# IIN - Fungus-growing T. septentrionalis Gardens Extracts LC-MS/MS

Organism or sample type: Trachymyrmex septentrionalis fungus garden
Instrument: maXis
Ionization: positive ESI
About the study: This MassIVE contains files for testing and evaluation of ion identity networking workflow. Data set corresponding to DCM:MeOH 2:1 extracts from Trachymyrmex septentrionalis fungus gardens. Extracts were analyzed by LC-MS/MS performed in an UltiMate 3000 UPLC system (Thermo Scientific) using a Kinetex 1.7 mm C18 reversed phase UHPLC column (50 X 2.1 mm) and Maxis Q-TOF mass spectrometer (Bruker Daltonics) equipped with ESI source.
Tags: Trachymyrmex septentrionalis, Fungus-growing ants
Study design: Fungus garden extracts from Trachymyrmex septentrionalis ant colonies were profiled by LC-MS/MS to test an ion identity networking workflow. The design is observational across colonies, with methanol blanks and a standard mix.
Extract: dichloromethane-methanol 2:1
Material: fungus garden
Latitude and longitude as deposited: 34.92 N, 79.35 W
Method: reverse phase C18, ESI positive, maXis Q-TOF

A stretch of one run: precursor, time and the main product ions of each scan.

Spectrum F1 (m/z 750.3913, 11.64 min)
MAIN PEAKS (above 15% of base peak):
709.3436 709.3961 710.3375 710.3825 711.3383 711.3969
OTHER PEAKS (below 15%):
711.2180 712.3299 712.3574 712.4001

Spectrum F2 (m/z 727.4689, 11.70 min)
MAIN PEAKS (above 15% of base peak):
121.9462 255.0589 423.1468 515.3392 658.9495 686.4329 725.1776 725.4766 727.4608
OTHER PEAKS (below 15%):
226.9444

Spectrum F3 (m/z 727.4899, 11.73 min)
MAIN PEAKS (above 15% of base peak):
200.0861 216.8820 229.1689 289.0681 336.9562 515.9503 685.4114 685.4517 723.7197 725.5084

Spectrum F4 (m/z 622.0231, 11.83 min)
MAIN PEAKS (above 15% of base peak):
540.0051 558.0220 622.0277
OTHER PEAKS (below 15%):
289.9440 351.9620 393.9769 415.9902 458.0057 475.9983 477.9917

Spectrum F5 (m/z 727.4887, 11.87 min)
MAIN PEAKS (above 15% of base peak):
261.0822 302.2126 467.8510 595.3166 605.0297 670.5978 685.4756 686.3931 725.2036 725.5070

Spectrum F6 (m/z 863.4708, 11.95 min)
MAIN PEAKS (above 15% of base peak):
247.0572 392.9482 533.9417 592.9600 727.4642 728.4518 728.5079
OTHER PEAKS (below 15%):
390.1880 728.3734 859.5848

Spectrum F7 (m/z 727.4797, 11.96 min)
MAIN PEAKS (above 15% of base peak):
727.4775
OTHER PEAKS (below 15%):
311.0622 321.1487 641.3453 642.3510 685.4188 724.8135 725.4364 725.4559 725.4962

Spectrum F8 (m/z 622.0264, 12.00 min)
MAIN PEAKS (above 15% of base peak):
184.8989 414.0092 455.9834 477.9794 478.0251 479.0042 539.9841 540.0237 540.0532 541.0013

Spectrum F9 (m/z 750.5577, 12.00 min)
MAIN PEAKS (above 15% of base peak):
327.0816 453.2154 453.2408 579.3898 580.3525 681.2615 705.4777 705.5438 706.4829 706.5466

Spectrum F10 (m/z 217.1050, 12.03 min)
MAIN PEAKS (above 15% of base peak):
217.1037
OTHER PEAKS (below 15%):
134.0906 159.0880 174.0990 189.1420 200.1829

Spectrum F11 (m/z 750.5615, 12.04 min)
MAIN PEAKS (above 15% of base peak):
327.0771 453.2161 454.2192 516.9567 579.3642 580.3713 581.3738 705.5001 706.5015 707.5038

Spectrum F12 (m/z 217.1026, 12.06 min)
MAIN PEAKS (above 15% of base peak):
217.1001
OTHER PEAKS (below 15%):
110.9191 131.0798 133.0730 135.9259 158.0700 159.0865 200.0835

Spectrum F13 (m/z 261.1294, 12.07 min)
MAIN PEAKS (above 15% of base peak):
128.9620 132.9936 184.8876 188.1164 199.1026 203.0585 259.1122

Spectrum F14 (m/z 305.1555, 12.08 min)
MAIN PEAKS (above 15% of base peak):
143.0752 185.1388 303.1396

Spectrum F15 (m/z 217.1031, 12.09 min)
MAIN PEAKS (above 15% of base peak):
145.0765 147.0902 155.0714 159.0882 175.1082 179.1367 185.1195 202.1078

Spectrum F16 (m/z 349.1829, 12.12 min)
MAIN PEAKS (above 15% of base peak):
349.1815
OTHER PEAKS (below 15%):
233.0795 233.9780 235.0625 243.1131 291.1237 347.1415

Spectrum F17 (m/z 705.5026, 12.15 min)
MAIN PEAKS (above 15% of base peak):
327.0147 453.2141 454.2397 481.1744 499.1956 579.3583 580.3655 581.3629 592.7393 705.4984

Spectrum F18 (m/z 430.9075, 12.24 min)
MAIN PEAKS (above 15% of base peak):
158.9574 226.9419
OTHER PEAKS (below 15%):
126.9574 173.0862 182.9042 266.1326 332.1376 359.2587 390.2039 429.3124

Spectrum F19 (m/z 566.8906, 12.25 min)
MAIN PEAKS (above 15% of base peak):
158.9583 226.8494 226.9489
OTHER PEAKS (below 15%):
106.1348 158.9112 190.1531 215.0829 226.8951 393.7993 479.2027

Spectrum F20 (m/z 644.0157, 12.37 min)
MAIN PEAKS (above 15% of base peak):
116.9533 117.9508 192.8834 257.0098 267.8103 318.7883 363.8323 418.8516 468.1481 540.0323

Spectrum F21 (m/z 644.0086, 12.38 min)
MAIN PEAKS (above 15% of base peak):
205.0093 250.8609 260.8667 289.7702 317.8269 323.9993 336.9894 371.8063 465.1231 477.7381

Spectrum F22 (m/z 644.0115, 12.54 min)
MAIN PEAKS (above 15% of base peak):
644.0118
OTHER PEAKS (below 15%):
102.0780 204.8795 232.9141 248.9003 264.8638 371.7489 482.7510 517.9259 603.0239

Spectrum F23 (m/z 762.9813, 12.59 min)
MAIN PEAKS (above 15% of base peak):
602.0187 675.9595 677.9673 678.0308 695.9821 721.9863 739.9548 739.9885
OTHER PEAKS (below 15%):
477.9805 678.9577

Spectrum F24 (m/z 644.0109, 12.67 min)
MAIN PEAKS (above 15% of base peak):
282.8794 644.0096
OTHER PEAKS (below 15%):
246.8224 260.8304 299.9886 305.9021 408.3979 467.8543 492.7759 602.0246

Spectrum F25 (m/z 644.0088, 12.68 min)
MAIN PEAKS (above 15% of base peak):
644.0081
OTHER PEAKS (below 15%):
354.8712 371.9008 384.7216 510.7855 518.0231 535.6698 536.4377 558.6609 602.0369

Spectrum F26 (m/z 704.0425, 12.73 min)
MAIN PEAKS (above 15% of base peak):
202.7968 521.7705 582.0237 584.0121 602.0268 622.0294 644.0110 645.0027
OTHER PEAKS (below 15%):
594.7529 685.9655

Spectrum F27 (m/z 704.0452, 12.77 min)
MAIN PEAKS (above 15% of base peak):
622.0198 644.0104
OTHER PEAKS (below 15%):
212.9382 405.6773 427.7750 479.1318 558.0132 602.0334 622.0876 662.9350

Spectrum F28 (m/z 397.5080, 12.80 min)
MAIN PEAKS (above 15% of base peak):
113.9600 115.9556 133.9658 277.9639 287.9559 298.9667
OTHER PEAKS (below 15%):
256.9526 338.9838 355.9425 373.9408

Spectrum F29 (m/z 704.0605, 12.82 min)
MAIN PEAKS (above 15% of base peak):
622.0200 644.0016 645.0046
OTHER PEAKS (below 15%):
214.9122 298.8899 348.7749 373.9633 469.1558 538.1316 602.0206

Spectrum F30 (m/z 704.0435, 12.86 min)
MAIN PEAKS (above 15% of base peak):
360.0119 602.0162 622.0438 644.0125 645.0130 646.0106
OTHER PEAKS (below 15%):
320.8329 415.9633 659.9717 660.7233

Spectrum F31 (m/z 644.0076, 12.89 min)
MAIN PEAKS (above 15% of base peak):
110.0543 240.9829 455.9912 475.0170 509.9730 562.0405 579.9620 602.0242 602.0597 639.9737

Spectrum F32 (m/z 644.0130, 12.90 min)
MAIN PEAKS (above 15% of base peak):
602.0358 644.0153
OTHER PEAKS (below 15%):
182.9654 302.8167 366.9129 416.9697 538.0063 582.0298 624.0107 641.9722

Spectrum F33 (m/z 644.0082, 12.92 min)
MAIN PEAKS (above 15% of base peak):
602.0250 644.0121
OTHER PEAKS (below 15%):
285.8947 332.8156 354.9755 480.8293 512.6877 521.9865 562.3100 620.6485

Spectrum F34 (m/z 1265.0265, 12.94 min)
MAIN PEAKS (above 15% of base peak):
644.0118 645.0184
OTHER PEAKS (below 15%):
321.9869 378.8406 622.0267 646.0062 658.6017 718.5696 733.2780 831.3005

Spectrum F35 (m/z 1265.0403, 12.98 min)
MAIN PEAKS (above 15% of base peak):
622.0215 644.0171 645.0134
OTHER PEAKS (below 15%):
386.7841 392.8229 498.7773 541.7479 648.2720 909.3234 1100.4164

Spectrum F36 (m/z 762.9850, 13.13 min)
MAIN PEAKS (above 15% of base peak):
539.9997 602.0206 602.9811 622.0170 677.9639 678.9929 695.9845 721.9564 739.9923
OTHER PEAKS (below 15%):
675.9767

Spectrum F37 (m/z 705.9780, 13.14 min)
MAIN PEAKS (above 15% of base peak):
274.0170 602.0203 622.0290 644.0048 644.9984 660.0052 705.9723
OTHER PEAKS (below 15%):
156.0319 419.9736 574.9403

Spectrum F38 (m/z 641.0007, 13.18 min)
MAIN PEAKS (above 15% of base peak):
299.9742 309.9924 350.8778 477.9616 540.0209 562.0095 582.0140 602.0181 603.0214 603.0693

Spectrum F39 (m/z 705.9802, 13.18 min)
MAIN PEAKS (above 15% of base peak):
602.0302 644.0139 645.0170 646.0052 705.9861
OTHER PEAKS (below 15%):
333.7881 560.0494 601.9478 603.0144 644.1084

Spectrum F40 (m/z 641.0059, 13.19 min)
MAIN PEAKS (above 15% of base peak):
365.1402 437.7759 540.0192 582.0184 594.7133 601.9695 602.0228 603.0212 622.0491
OTHER PEAKS (below 15%):
398.9325

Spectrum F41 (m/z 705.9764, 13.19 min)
MAIN PEAKS (above 15% of base peak):
602.0237 641.0140 644.0189 645.0026
OTHER PEAKS (below 15%):
175.1314 601.9596 657.5172 657.9791 686.9960 692.5828

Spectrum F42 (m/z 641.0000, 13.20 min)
MAIN PEAKS (above 15% of base peak):
355.8370 374.3320 375.2921 418.7119 580.9178 581.9880 582.0353 601.8710 602.0231 603.0333

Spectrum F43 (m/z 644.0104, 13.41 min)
MAIN PEAKS (above 15% of base peak):
455.9875 602.0239 603.0225 644.0178
OTHER PEAKS (below 15%):
123.9920 254.9227 581.9988 582.0389 601.0354 619.9626

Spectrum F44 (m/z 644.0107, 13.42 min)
MAIN PEAKS (above 15% of base peak):
99.9915 455.9905 581.9959 602.0162 602.0704 644.0056
OTHER PEAKS (below 15%):
108.0025 442.9673 583.0413 617.9648

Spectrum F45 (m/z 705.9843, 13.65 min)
MAIN PEAKS (above 15% of base peak):
602.0222 639.9652 644.0149 705.9847
OTHER PEAKS (below 15%):
517.9478 563.7656 602.1165 622.0327 646.0263 685.9647

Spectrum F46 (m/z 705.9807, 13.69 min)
MAIN PEAKS (above 15% of base peak):
602.0281 603.0350 644.0101 645.0059 659.9942 705.9883
OTHER PEAKS (below 15%):
279.8935 369.9009 582.0217 622.0222

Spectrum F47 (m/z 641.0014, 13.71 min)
MAIN PEAKS (above 15% of base peak):
518.0070 602.0215 603.0321 640.9936
OTHER PEAKS (below 15%):
319.1330 393.9511 412.8683 445.7430 520.3627 522.9152

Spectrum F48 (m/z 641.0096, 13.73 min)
MAIN PEAKS (above 15% of base peak):
455.9784 518.0065 518.7225 562.0022 569.9814 602.0207 603.0320 641.0006
OTHER PEAKS (below 15%):
474.7849 535.8438

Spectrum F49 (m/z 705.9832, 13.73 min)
MAIN PEAKS (above 15% of base peak):
582.0114 602.0240 644.0155 645.0122 705.9837
OTHER PEAKS (below 15%):
401.3003 540.0038 575.9030 617.9731 686.9657

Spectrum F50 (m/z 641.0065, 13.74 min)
MAIN PEAKS (above 15% of base peak):
99.0612 319.9825 451.1262 517.9713 537.9916 602.0250
OTHER PEAKS (below 15%):
402.8874 478.8305 603.0048 617.9866

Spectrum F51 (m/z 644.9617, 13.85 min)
MAIN PEAKS (above 15% of base peak):
310.9543 319.1622 327.9862 418.9492 442.7558 449.7914 518.0749 536.8200 584.1396 602.0421

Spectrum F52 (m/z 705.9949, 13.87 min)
MAIN PEAKS (above 15% of base peak):
602.0101 613.1924 643.9707 644.0070 645.0058 685.9362 705.9847
OTHER PEAKS (below 15%):
356.9977 643.8798 645.0903

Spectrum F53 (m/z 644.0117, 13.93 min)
MAIN PEAKS (above 15% of base peak):
602.0192 603.0121 619.9721
OTHER PEAKS (below 15%):
280.9724 290.9831 518.0073 536.0234 582.0113 638.9913 639.9777
